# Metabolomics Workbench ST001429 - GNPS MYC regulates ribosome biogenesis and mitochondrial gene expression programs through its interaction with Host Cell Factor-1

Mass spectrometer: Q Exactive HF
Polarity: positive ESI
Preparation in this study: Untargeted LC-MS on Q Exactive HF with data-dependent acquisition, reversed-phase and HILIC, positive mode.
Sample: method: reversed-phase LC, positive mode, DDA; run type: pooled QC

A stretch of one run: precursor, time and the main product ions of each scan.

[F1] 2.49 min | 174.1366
1. 127.1248 (168)
2. 128.1310 (1000)
3. 174.1368 (107)

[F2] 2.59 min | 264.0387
1. 82.0958 (54)
2. 91.1152 (56)
3. 149.1682 (53)
4. 218.7705 (64)
5. 229.0018 (1000)
6. 230.9817 (198)
7. 247.0136 (64)
8. 248.9911 (149)

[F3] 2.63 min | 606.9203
1. 59.9025 (38)
2. 86.8892 (39)
3. 136.0619 (1000)
4. 164.0574 (102)
5. 330.8454 (63)
6. 373.9380 (48)
7. 446.8850 (68)
8. 475.8869 (50)
9. 560.9123 (179)
10. 578.9299 (68)

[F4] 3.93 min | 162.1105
1. 79.9488 (16)
2. 80.9450 (28)
3. 98.9555 (13)
4. 116.9662 (23)
5. 131.0711 (16)
6. 132.0776 (49)
7. 134.0935 (205)
8. 135.0996 (367)
9. 138.9861 (47)
10. 139.9825 (152)
11. 145.0843 (24)
12. 162.1106 (1000)

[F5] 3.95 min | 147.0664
1. 55.0230 (49)
2. 61.9296 (48)
3. 96.9666 (49)
4. 119.0716 (1000)
5. 147.0665 (455)

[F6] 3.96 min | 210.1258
1. 147.0663 (96)
2. 148.0704 (114)
3. 149.0736 (238)
4. 149.1071 (40)
5. 164.1186 (36)
6. 192.0931 (81)
7. 193.0962 (1000)

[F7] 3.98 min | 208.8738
1. 119.0716 (50)
2. 147.0664 (499)
3. 147.0997 (77)
4. 148.0701 (361)
5. 148.1034 (60)
6. 162.1107 (54)
7. 163.1145 (45)
8. 191.0895 (789)
9. 192.0932 (1000)

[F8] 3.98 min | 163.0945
1. 80.9451 (245)
2. 98.9556 (49)
3. 116.9665 (120)
4. 119.0715 (511)
5. 135.0993 (239)
6. 136.1034 (75)
7. 139.9823 (1000)
8. 140.9821 (32)
9. 163.0946 (309)

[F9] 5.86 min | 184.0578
1. 56.9652 (43)
2. 86.0965 (76)
3. 101.9498 (117)
4. 113.9639 (38)
5. 114.9666 (37)
6. 119.9609 (40)
7. 121.0252 (44)
8. 125.0000 (45)
9. 130.0309 (60)
10. 138.0386 (67)
11. 143.0317 (70)
12. 147.0448 (61)
13. 152.0365 (335)
14. 155.9767 (56)
15. 161.0417 (1000)
16. 170.0472 (533)

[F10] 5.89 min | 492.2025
1. 207.8815 (32)
2. 228.0913 (919)
3. 229.0976 (881)
4. 246.1019 (990)
5. 247.1082 (1000)

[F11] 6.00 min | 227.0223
1. 69.0706 (66)
2. 90.9769 (118)
3. 210.9908 (201)
4. 227.0224 (1000)

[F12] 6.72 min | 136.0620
1. 94.0654 (271)
2. 136.0622 (1000)

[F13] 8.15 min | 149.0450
1. 50.0396 (121)
2. 73.0471 (141)
3. 114.1549 (121)
4. 149.0453 (1000)

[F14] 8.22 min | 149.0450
1. 73.0470 (86)
2. 91.0573 (108)
3. 125.9150 (52)
4. 141.8501 (51)
5. 149.0449 (1000)

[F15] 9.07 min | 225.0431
1. 68.9186 (12)
2. 207.0332 (21)
3. 209.0125 (17)
4. 225.0431 (1000)

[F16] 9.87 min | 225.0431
1. 59.9704 (19)
2. 65.0071 (24)
3. 115.9684 (23)
4. 225.0432 (1000)

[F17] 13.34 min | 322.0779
1. 52.9461 (32)
2. 281.0511 (159)
3. 283.0295 (118)
4. 299.0247 (68)
5. 299.0621 (1000)

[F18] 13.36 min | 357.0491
1. 72.0810 (95)
2. 73.0469 (1000)
3. 90.9765 (150)
4. 91.0574 (635)
5. 153.0902 (91)
6. 209.1207 (267)
7. 220.9346 (103)
8. 227.8242 (86)
9. 259.2670 (89)
10. 268.2626 (279)
11. 288.9230 (116)
12. 324.9873 (152)
13. 342.9986 (136)

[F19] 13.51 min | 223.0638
1. 50.9474 (26)
2. 65.0293 (28)
3. 68.0736 (29)
4. 72.9841 (35)
5. 204.8145 (30)
6. 207.0328 (58)
7. 209.0110 (65)
8. 223.0640 (1000)

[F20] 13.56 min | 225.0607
1. 54.9770 (820)
2. 78.8888 (739)
3. 100.1123 (1000)
4. 211.1637 (878)

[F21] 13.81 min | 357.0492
1. 73.0469 (1000)
2. 90.9768 (88)
3. 91.0576 (667)
4. 107.9669 (94)
5. 115.8934 (80)
6. 220.9354 (84)
7. 324.9859 (187)
8. 341.0196 (108)
9. 342.9952 (210)

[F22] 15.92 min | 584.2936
1. 82.0637 (65)
2. 86.0965 (187)
3. 146.9819 (290)
4. 262.1196 (65)
5. 311.2588 (197)
6. 375.7787 (60)
7. 457.2350 (411)
8. 516.3062 (1000)

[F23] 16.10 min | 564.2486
1. 55.9078 (41)
2. 136.9313 (31)
3. 154.9422 (37)
4. 179.9827 (86)
5. 210.9681 (85)
6. 228.9794 (33)
7. 367.1945 (274)
8. 503.1873 (1000)
9. 521.2056 (123)
10. 564.2462 (137)

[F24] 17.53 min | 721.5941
1. 86.0965 (102)
2. 124.9997 (45)
3. 184.0735 (1000)
4. 185.0771 (157)
5. 721.5854 (36)

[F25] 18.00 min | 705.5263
1. 60.0811 (40)
2. 86.0965 (108)
3. 125.0001 (50)
4. 184.0735 (1000)
5. 185.0769 (157)

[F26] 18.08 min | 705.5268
1. 60.0812 (33)
2. 86.0966 (115)
3. 124.9995 (47)
4. 184.0736 (1000)
5. 185.0772 (146)
6. 705.5242 (41)

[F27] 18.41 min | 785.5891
1. 60.0811 (35)
2. 86.0965 (134)
3. 125.0001 (58)
4. 184.0735 (1000)
5. 185.0770 (121)

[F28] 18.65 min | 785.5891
1. 60.0812 (30)
2. 86.0965 (123)
3. 125.0001 (57)
4. 184.0735 (1000)
5. 185.0770 (124)

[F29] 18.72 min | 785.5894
1. 60.0810 (31)
2. 86.0965 (106)
3. 124.9999 (49)
4. 184.0735 (1000)
5. 185.0771 (106)

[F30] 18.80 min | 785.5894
1. 60.0810 (34)
2. 86.0966 (116)
3. 124.9999 (56)
4. 184.0735 (1000)
5. 185.0771 (125)

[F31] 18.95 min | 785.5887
1. 86.0965 (132)
2. 125.0001 (48)
3. 184.0735 (1000)
4. 185.0769 (120)

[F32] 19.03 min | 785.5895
1. 86.0965 (119)
2. 124.9999 (56)
3. 184.0735 (1000)
4. 185.0767 (111)

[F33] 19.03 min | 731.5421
1. 86.0965 (123)
2. 124.9996 (49)
3. 184.0735 (1000)
4. 185.0771 (116)

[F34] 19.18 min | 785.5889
1. 60.0811 (35)
2. 86.0965 (114)
3. 124.9998 (61)
4. 184.0735 (1000)
5. 185.0772 (107)

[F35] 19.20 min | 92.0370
1. 52.0186 (241)
2. 59.9304 (114)
3. 89.0020 (1000)
4. 90.0008 (183)

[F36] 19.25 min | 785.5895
1. 60.0811 (33)
2. 86.0965 (143)
3. 124.9999 (48)
4. 184.0735 (1000)
5. 185.0772 (103)

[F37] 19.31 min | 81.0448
1. 54.0342 (227)
2. 56.9652 (1000)
3. 79.0181 (31)
4. 81.0446 (96)

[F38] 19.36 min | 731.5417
1. 60.0810 (32)
2. 86.0964 (106)
3. 124.9999 (41)
4. 184.0735 (1000)
5. 185.0774 (106)

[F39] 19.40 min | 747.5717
1. 86.0965 (105)
2. 124.9999 (48)
3. 184.0735 (1000)
4. 185.0770 (138)

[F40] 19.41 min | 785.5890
1. 60.0810 (33)
2. 86.0965 (126)
3. 124.9999 (58)
4. 184.0735 (1000)
5. 185.0771 (124)

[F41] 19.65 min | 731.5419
1. 86.0966 (108)
2. 124.9999 (47)
3. 184.0736 (1000)
4. 185.0775 (106)

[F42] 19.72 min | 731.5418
1. 86.0965 (124)
2. 124.9997 (49)
3. 184.0735 (1000)
4. 185.0773 (108)

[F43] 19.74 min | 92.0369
1. 52.0186 (143)
2. 59.9306 (110)
3. 62.0592 (42)
4. 89.0021 (1000)
5. 90.0007 (176)

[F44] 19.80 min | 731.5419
1. 86.0965 (118)
2. 124.9999 (39)
3. 184.0735 (1000)
4. 185.0770 (108)

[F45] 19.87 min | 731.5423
1. 86.0965 (122)
2. 124.9997 (40)
3. 184.0736 (1000)
4. 185.0770 (118)

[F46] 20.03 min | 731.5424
1. 86.0966 (113)
2. 124.9997 (38)
3. 184.0735 (1000)
4. 185.0771 (115)

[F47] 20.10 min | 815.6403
1. 60.0810 (33)
2. 86.0965 (128)
3. 124.9999 (53)
4. 184.0735 (1000)
5. 185.0768 (144)
6. 630.5481 (46)

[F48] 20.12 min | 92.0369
1. 52.0187 (177)
2. 59.9306 (104)
3. 79.9967 (53)
4. 86.9416 (74)
5. 89.0021 (1000)
6. 90.0005 (142)

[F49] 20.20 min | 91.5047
1. 52.0185 (159)
2. 59.9304 (130)
3. 79.9967 (106)
4. 88.0042 (47)
5. 89.0020 (1000)

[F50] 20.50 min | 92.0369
1. 52.0186 (181)
2. 59.9304 (88)
3. 85.9967 (50)
4. 86.9411 (56)
5. 89.0020 (1000)
6. 90.0006 (112)

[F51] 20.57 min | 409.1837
1. 57.0703 (269)
2. 59.9905 (163)
3. 116.0528 (455)
4. 132.9108 (64)
5. 172.1154 (1000)
6. 204.0877 (133)
7. 380.3592 (57)

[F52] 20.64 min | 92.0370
1. 52.0186 (211)
2. 59.9307 (106)
3. 79.9970 (61)
4. 89.0020 (1000)
5. 90.0008 (151)

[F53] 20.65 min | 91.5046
1. 52.0187 (111)
2. 59.9305 (89)
3. 74.9381 (38)
4. 79.9968 (83)
5. 86.9415 (38)
6. 88.0044 (107)
7. 89.0020 (1000)

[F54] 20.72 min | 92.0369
1. 52.0187 (190)
2. 59.9306 (154)
3. 86.9411 (68)
4. 89.0020 (1000)

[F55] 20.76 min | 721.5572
1. 86.0964 (110)
2. 125.0000 (41)
3. 184.0733 (1000)
4. 185.0768 (163)

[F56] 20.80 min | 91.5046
1. 52.0184 (188)
2. 59.9304 (80)
3. 79.9965 (128)
4. 88.0039 (81)
5. 89.0020 (1000)

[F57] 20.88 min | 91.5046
1. 52.0186 (108)
2. 59.9303 (74)
3. 79.9970 (40)
4. 88.0040 (55)
5. 89.0020 (1000)

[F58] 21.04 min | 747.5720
1. 86.0965 (100)
2. 124.9998 (45)
3. 184.0735 (1000)
4. 185.0770 (140)

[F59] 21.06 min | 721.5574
1. 86.0965 (100)
2. 125.0000 (51)
3. 184.0735 (1000)
4. 185.0771 (157)

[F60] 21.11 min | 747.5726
1. 86.0965 (107)
2. 124.9999 (51)
3. 184.0734 (1000)
4. 185.0768 (130)
